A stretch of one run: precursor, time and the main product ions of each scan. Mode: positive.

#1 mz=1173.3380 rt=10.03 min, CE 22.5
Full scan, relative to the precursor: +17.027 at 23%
* 276.9101  83.74
* 391.9681  88.82
* 461.5485  96.39
* 1086.8058  100.00
* 1141.1532  90.97

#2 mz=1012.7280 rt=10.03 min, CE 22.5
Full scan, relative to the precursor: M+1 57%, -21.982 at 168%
* 79.9897  1.60
* 237.0803  2.94
* 246.1395  2.56
* 285.0112  2.64
* 299.0633  4.80
* 330.8436  2.39
* 355.0698  2.69
* 357.1992  2.46
* 359.0290  5.24
* 430.0901  2.49
* 520.7822  2.87
* 534.7760  2.77
* 1012.7249  100.00

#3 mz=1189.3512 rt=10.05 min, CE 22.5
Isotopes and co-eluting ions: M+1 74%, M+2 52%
* 182.1013  100.00
* 199.8866  75.54
* 720.9376  90.62
* 782.1646  87.84
* 821.0507  84.38

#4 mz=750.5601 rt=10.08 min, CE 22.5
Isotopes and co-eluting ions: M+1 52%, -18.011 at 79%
* 88.1121  100.00
* 184.0735  21.89
* 185.0763  3.39

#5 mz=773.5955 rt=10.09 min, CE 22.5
* 184.0734  100.00
* 632.5697  26.17

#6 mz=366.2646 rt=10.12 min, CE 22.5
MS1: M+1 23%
* 88.1122  100.00

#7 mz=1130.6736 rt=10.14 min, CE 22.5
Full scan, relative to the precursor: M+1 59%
* 1010.5052  3.32
* 1010.7120  100.00

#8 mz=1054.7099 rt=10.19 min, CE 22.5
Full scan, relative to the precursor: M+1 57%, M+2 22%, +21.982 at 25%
* 117.1236  4.04
* 264.2683  100.00
* 282.2789  5.25
* 386.7068  4.85
* 543.3247  4.11
* 614.6241  14.92
* 632.6353  64.01
* 672.6759  4.45
* 794.7018  6.23
* 956.7386  28.49

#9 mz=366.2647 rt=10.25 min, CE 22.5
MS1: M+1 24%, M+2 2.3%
* 88.1122  100.00

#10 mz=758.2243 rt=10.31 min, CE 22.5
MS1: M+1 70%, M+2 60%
* 73.0467  8.78
* 91.0579  4.84
* 149.0451  14.42
* 167.0560  14.11
* 184.0732  13.79
* 221.0838  8.40
* 225.0428  12.28
* 239.0949  23.52
* 281.0501  18.41
* 299.0615  100.00
* 341.0190  6.97
* 344.9796  3.80
* 355.0696  31.13
* 359.0283  44.70
* 415.0366  37.40
* 429.0890  28.32
* 503.1086  21.15

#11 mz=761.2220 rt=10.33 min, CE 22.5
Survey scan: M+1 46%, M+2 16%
* 73.0467  13.28
* 149.0450  21.30
* 167.0557  18.75
* 184.0735  100.00
* 225.0427  12.25
* 239.0952  21.04
* 240.0958  17.77
* 281.0504  11.72
* 299.0619  73.29
* 300.0625  64.89
* 301.0591  50.15
* 302.0594  15.08
* 355.0702  12.81
* 356.0698  19.04
* 357.0685  15.36
* 359.0286  21.89
* 360.0293  23.39
* 361.0268  27.71
* 362.0268  13.10
* 416.0361  18.99
* 417.0352  25.93
* 418.0360  15.17
* 429.0884  11.66
* 430.0896  16.11
* 431.0866  17.58
* 432.0873  18.90
* 504.1062  11.38
* 506.1055  13.11

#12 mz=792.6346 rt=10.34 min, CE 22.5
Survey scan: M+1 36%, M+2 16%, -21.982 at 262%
* 98.1373  6.60
* 102.1270  6.43
* 104.0846  6.70
* 124.9977  6.36
* 129.9674  7.18
* 180.8420  7.32
* 184.0734  81.01
* 185.0771  10.00
* 246.0658  6.74
* 401.9666  7.57
* 480.4483  9.05
* 487.3722  6.45
* 679.5042  9.58
* 792.6331  100.00

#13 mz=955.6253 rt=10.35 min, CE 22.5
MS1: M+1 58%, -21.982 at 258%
* 75.0041  3.29
* 86.0960  5.24
* 115.0290  3.11
* 146.9827  4.96
* 264.2679  22.64
* 652.5925  36.94
* 776.5933  99.37
* 794.5950  4.10
* 835.6675  100.00

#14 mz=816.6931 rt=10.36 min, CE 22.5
* 184.0735  100.00
* 185.0770  13.13
* 186.0777  8.15

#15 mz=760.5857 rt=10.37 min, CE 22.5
* 73.0467  17.82
* 91.0575  10.24
* 149.0450  19.42
* 167.0555  23.50
* 184.0734  75.63
* 221.0844  9.39
* 225.0429  17.50
* 239.0950  30.40
* 240.0960  13.13
* 241.0922  12.04
* 281.0507  15.95
* 299.0618  100.00
* 300.0623  44.95
* 301.0593  57.37
* 355.0696  20.18
* 356.0709  11.83
* 357.0677  22.01
* 359.0287  32.28
* 360.0296  21.18
* 361.0263  31.18
* 415.0362  15.47
* 416.0384  14.00
* 417.0354  26.78
* 429.0889  17.02
* 430.0890  13.31
* 431.0871  26.76
* 504.1085  9.63
* 505.1054  21.50

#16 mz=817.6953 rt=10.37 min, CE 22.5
* 184.0735  100.00
* 185.0770  16.10
* 186.0778  6.04

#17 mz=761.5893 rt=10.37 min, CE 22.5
* 73.0468  22.36
* 149.0449  24.04
* 167.0552  25.29
* 184.0735  100.00
* 225.0424  15.04
* 239.0954  30.27
* 240.0961  20.79
* 241.0904  15.86
* 299.0616  92.87
* 300.0621  74.66
* 301.0592  73.83
* 302.0595  34.91
* 355.0706  17.41
* 356.0714  20.36
* 357.0671  23.80
* 359.0293  32.98
* 360.0284  30.47
* 361.0270  32.32
* 362.0273  16.21
* 416.0368  25.32
* 417.0354  24.88
* 418.0328  22.23
* 429.0895  15.39
* 430.0909  17.49
* 431.0862  34.20
* 432.0880  25.63
* 505.1046  21.44
* 506.1050  24.11

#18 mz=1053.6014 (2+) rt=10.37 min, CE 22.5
* 776.5931  36.62
* 835.6671  100.00
* 955.6267  13.27
* 1512.4308  3.21
* 1522.1541  3.67

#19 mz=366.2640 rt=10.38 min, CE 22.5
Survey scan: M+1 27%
* 88.1122  100.00

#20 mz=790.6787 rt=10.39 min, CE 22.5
* 184.0735  100.00
* 185.0770  7.32
* 186.0780  5.04

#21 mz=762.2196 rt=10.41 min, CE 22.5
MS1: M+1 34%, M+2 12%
* 184.0735  100.00
* 185.0771  11.47
* 299.0605  3.63
* 301.0597  4.46
* 361.0273  3.29

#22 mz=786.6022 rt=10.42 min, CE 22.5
* 184.0735  100.00
* 645.5783  3.05

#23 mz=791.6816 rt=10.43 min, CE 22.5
* 184.0735  100.00
* 185.0769  18.92
* 186.0778  10.82

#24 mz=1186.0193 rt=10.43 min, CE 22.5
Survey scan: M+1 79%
* 591.4960  40.92
* 617.5118  100.00

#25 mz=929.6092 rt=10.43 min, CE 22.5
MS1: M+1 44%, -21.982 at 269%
* 124.8547  4.64
* 264.2690  25.90
* 626.5801  27.98
* 750.5804  99.32
* 809.6503  100.00

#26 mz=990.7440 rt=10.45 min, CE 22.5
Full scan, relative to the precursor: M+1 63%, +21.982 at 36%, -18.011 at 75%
* 146.9879  3.20
* 284.2951  4.28
* 526.3555  3.06
* 630.6117  3.76
* 648.6300  100.00
* 666.6343  27.73

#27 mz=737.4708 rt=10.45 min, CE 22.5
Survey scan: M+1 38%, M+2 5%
* 124.9375  3.17
* 142.9482  100.00
* 617.5132  12.13

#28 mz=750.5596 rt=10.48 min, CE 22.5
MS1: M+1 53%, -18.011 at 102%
* 88.1121  100.00
* 464.2644  3.39
* 516.0182  3.38

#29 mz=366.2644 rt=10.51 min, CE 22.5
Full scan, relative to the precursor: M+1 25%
* 88.1122  100.00
* 91.2354  3.27

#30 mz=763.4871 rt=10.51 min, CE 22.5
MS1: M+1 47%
* 142.9483  100.00
* 184.0739  11.42
* 643.5307  13.05

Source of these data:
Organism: Homo sapiens
Instrument: Thermo Q Exactive Orbitrap
Sample: treatment: untreated control; method: Reversed phase; Acquity CSH C18 (100 x 2.1mm, 1.7um); strain: HepG2; time: 24 h; material: HepG2 cells; variable: Control
Title: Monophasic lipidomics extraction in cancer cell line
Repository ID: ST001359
